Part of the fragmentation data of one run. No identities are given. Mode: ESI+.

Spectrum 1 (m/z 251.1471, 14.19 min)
strong (>30%): 85.0644 105.0693 133.0669 151.0748
medium (5-30%): 57.0715 79.0534 81.0342 81.0695 83.0461 86.0675 95.0108 95.0820 97.0283 103.0598 109.0652 121.0955 134.0737 149.0924 151.1264 152.0788
weak (<5%): 107.0476

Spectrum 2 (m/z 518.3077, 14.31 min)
strong (>30%): 104.1075 184.0740
medium (5-30%): 83.0510 86.0947 151.0745 183.0602 185.0788 203.1808 205.1976 215.1502 233.1808 249.1373

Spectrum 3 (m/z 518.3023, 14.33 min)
strong (>30%): 104.1067 184.0749
medium (5-30%): 83.0498 86.0969 151.0776 185.0743 221.1914 253.1939 361.1562 500.3147 500.3782
weak (<5%): 186.0747

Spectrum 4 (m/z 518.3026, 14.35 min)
strong (>30%): 104.1073 184.0738
medium (5-30%): 83.0483 86.0964 105.1068 151.0756 173.0560 185.0759 191.0687 203.1780 249.1445 500.2991
weak (<5%): 148.1170 204.2085 231.1338

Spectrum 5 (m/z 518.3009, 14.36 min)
strong (>30%): 104.1073 184.0735
medium (5-30%): 83.0480 86.0959 105.1047 124.9994 151.0741 173.0598 203.1776 205.1952 231.1263 500.3153
weak (<5%): 166.0679 175.0798 185.0787 231.1725 371.2785

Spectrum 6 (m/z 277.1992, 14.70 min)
strong (>30%): 79.0536 93.0695 107.0845 121.0993 135.1167
medium (5-30%): 67.0550 69.0715 77.0375 81.0287 81.0681 83.0855 85.0773 91.0559 94.0685 95.0832 105.0660 109.1088 119.0854 133.0997 145.1055 149.1314 161.0917

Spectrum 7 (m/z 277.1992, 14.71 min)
strong (>30%): 79.0545 93.0708 107.0852 121.0995 135.1164
medium (5-30%): 67.0547 69.0689 77.0390 80.0572 81.0697 83.0824 91.0535 94.0756 95.0863 105.0696 109.1019 119.0848 122.1049 131.0832 133.0989 147.1133 149.1343

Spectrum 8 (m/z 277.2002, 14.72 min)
strong (>30%): 79.0535 93.0700 107.0858
medium (5-30%): 65.0391 67.0528 69.0696 77.0365 80.0559 81.0700 83.0839 91.0558 95.0860 105.0447 105.0716 108.0880 109.1032 119.0852 121.1004 123.1175 135.1171 147.1202 149.1503

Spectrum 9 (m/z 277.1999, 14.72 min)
strong (>30%): 79.0540 91.0551 93.0694 107.0868 121.1025 135.1179
medium (5-30%): 67.0547 69.0686 71.0715 77.0389 81.0713 84.0855 85.0601 95.0862 97.1008 105.0678 109.1003 119.0857 123.1167 133.1032 145.0959 149.1364

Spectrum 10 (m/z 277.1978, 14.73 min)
strong (>30%): 79.0553 81.0700 91.0537 93.0705 107.0856 121.1013
medium (5-30%): 67.0535 69.0691 77.0369 80.0571 83.0857 94.0828 95.0847 97.1214 105.0707 108.0891 109.0986 119.0852 122.0995 135.1199 147.1218 149.1312

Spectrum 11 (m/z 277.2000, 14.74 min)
strong (>30%): 79.0536 93.0699 107.0854
medium (5-30%): 67.0539 69.0737 77.0365 81.0709 91.0527 94.0745 95.0842 105.0692 108.0861 109.1007 117.0708 119.0854 121.1003 122.0991 133.1001 135.1176
weak (<5%): 82.0818 131.0837 149.1428

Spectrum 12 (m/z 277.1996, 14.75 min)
strong (>30%): 79.0532 93.0699 121.0997
medium (5-30%): 67.0558 69.0708 77.0433 80.0614 81.0691 83.0823 91.0549 94.0721 95.0845 97.0741 105.0729 107.0867 109.1010 119.0841 133.1011 135.1156 149.1342
weak (<5%): 122.1032 131.0844

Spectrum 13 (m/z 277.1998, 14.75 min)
strong (>30%): 79.0542 93.0712 107.0842 121.1006
medium (5-30%): 67.0550 69.0707 77.0382 81.0703 91.0545 94.0685 95.0847 105.0723 109.1011 119.0833 133.0995 135.1167 136.1200 147.1165 149.1299 161.1396 175.1044
weak (<5%): 80.0562

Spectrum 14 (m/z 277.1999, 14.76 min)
strong (>30%): 79.0538 93.0699 107.0859 121.1007
medium (5-30%): 67.0532 69.0713 77.0383 81.0678 83.0852 91.0536 94.0733 95.0846 105.0710 109.1015 119.0846 133.0995 135.1156 149.1285
weak (<5%): 111.0934 133.1458 145.1088 147.1091

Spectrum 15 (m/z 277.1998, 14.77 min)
strong (>30%): 79.0546 81.0701 93.0705 107.0863 121.1001 135.1162
medium (5-30%): 67.0562 69.0696 77.0384 80.0595 83.0848 91.0538 95.0856 105.0439 105.0690 109.0997 119.0862 123.1162 133.1046 143.0815 149.1338 160.1185

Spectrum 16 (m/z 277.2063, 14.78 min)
strong (>30%): 79.0545 91.0548 93.0704 95.0860 107.0843 121.0987
medium (5-30%): 65.0397 67.0559 69.0716 77.0377 81.0693 83.0888 94.0737 105.0656 109.1010 119.0819 122.1050 133.0995 135.1182 171.1183 185.1321 189.1697

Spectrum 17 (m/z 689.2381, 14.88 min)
strong (>30%): 567.2772 664.1644

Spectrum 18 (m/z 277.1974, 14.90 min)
strong (>30%): 79.0527 93.0693 107.0847
medium (5-30%): 65.0365 67.0538 69.0706 77.0401 81.0688 91.0552 95.0849 97.0989 105.0710 106.0695 109.1014 119.0884 121.1008 133.1003 135.1182 136.1156 149.1292 159.1277 171.1199

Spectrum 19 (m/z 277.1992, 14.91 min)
strong (>30%): 79.0541 93.0695 121.1004
medium (5-30%): 67.0543 69.0690 77.0368 80.0541 81.0707 83.0858 91.0521 94.0705 94.0932 95.0864 105.0689 107.0895 108.0888 109.1035 119.0840 133.1002 135.1187 136.1192 149.1326

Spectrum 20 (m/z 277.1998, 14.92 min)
strong (>30%): 79.0534 91.0538 93.0696 107.0852 121.1015
medium (5-30%): 67.0547 69.0692 81.0693 83.0871 94.0743 95.0855 97.0985 105.0684 109.1007 119.0864 133.1052 135.1163 136.1217 149.1344 149.1648
weak (<5%): 77.0392 83.0505

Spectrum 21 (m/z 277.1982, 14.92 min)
strong (>30%): 79.0542 81.0695 93.0697 107.0860
medium (5-30%): 67.0555 69.0686 83.0885 91.0553 95.0854 105.0378 105.0690 109.0621 119.0828 121.1008 133.1018 135.1190 149.1326
weak (<5%): 95.0471 109.1015

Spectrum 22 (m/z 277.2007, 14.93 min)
strong (>30%): 79.0531 93.0694 107.0855 121.1014 135.1165
medium (5-30%): 67.0551 69.0710 70.0697 77.0376 80.0584 81.0700 83.0452 83.0899 91.0540 94.0721 95.0853 105.0687 109.1003 119.0856 124.0871 133.1018 175.1479

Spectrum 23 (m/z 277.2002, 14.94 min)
strong (>30%): 79.0547 93.0692 107.0833 121.1015
medium (5-30%): 67.0549 69.0699 71.0497 80.0549 81.0691 91.0561 94.0740 95.0860 105.0681 109.1003 119.0869 133.1004 135.1156
weak (<5%): 83.0452 85.0616 106.0794 117.0731 120.0885

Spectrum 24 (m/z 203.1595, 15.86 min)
strong (>30%): 67.0537 69.0688 79.0541 81.0692 91.0534 93.0691 95.0846 105.0710 107.0851 109.1019 119.0857 121.1007 133.1021 135.1144 147.1168
medium (5-30%): 77.0368 83.0841 97.1011 123.1135 145.0976 149.1309 161.1341

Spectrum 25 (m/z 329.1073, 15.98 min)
strong (>30%): 83.0492 147.0798
medium (5-30%): 73.0150 81.0704 95.0146 107.0500 115.0204 119.0849 121.1020 125.0623 129.0689 148.0822 149.0954 165.0945 193.0851 268.2641
weak (<5%): 77.0382 173.0575 231.1398

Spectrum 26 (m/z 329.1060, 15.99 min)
strong (>30%): 83.0484 95.0133 147.0807
medium (5-30%): 73.0086 79.0529 81.0294 81.0675 87.0337 119.0855 121.0167 121.0968 125.0587 148.0789 149.0967 151.0754 163.0795 173.0625 175.0712 193.0860 213.1395
weak (<5%): 97.0704 115.0197

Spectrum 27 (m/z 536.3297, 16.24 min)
strong (>30%): 83.0484
medium (5-30%): 95.0880 107.0839 109.1026 119.0825 121.0972 123.1148 135.1195 145.1045 159.1175 161.1301 166.0608 166.0917 167.0680 175.1500 191.1791 201.1627 203.1781 219.1790 237.1893 247.1350 264.1297

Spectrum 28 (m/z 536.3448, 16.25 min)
strong (>30%): 83.0486 166.0607 203.1775
medium (5-30%): 84.0507 93.0690 120.0892 121.1017 123.1170 151.0750 159.1178 161.1311 162.1346 163.1158 167.0715 175.1444 191.1871 201.1622 219.1759 237.1859 247.1305 264.1360 265.1408

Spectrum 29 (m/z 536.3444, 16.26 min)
strong (>30%): 83.0492 219.1754
medium (5-30%): 85.0645 95.0872 107.0890 111.0808 119.0808 121.1044 123.1178 135.1192 159.1193 161.1332 166.0604 167.0694 175.1445 183.0683 201.1651 203.1752 237.1880 247.1296 264.1315 265.1427

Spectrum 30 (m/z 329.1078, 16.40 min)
strong (>30%): 151.0744
medium (5-30%): 73.0116 83.0479 95.0106 109.0618 121.0156 121.1174 133.0641 147.0823 151.1365 152.0775 165.0884 166.1398 175.0729 213.1370
weak (<5%): 81.0330 119.0858

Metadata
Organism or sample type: Eremophila macgillivrayi
Mass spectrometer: micrOTOF-Q II
Setting: eremean
Phylogenetic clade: h
Material: leaf extract
Project: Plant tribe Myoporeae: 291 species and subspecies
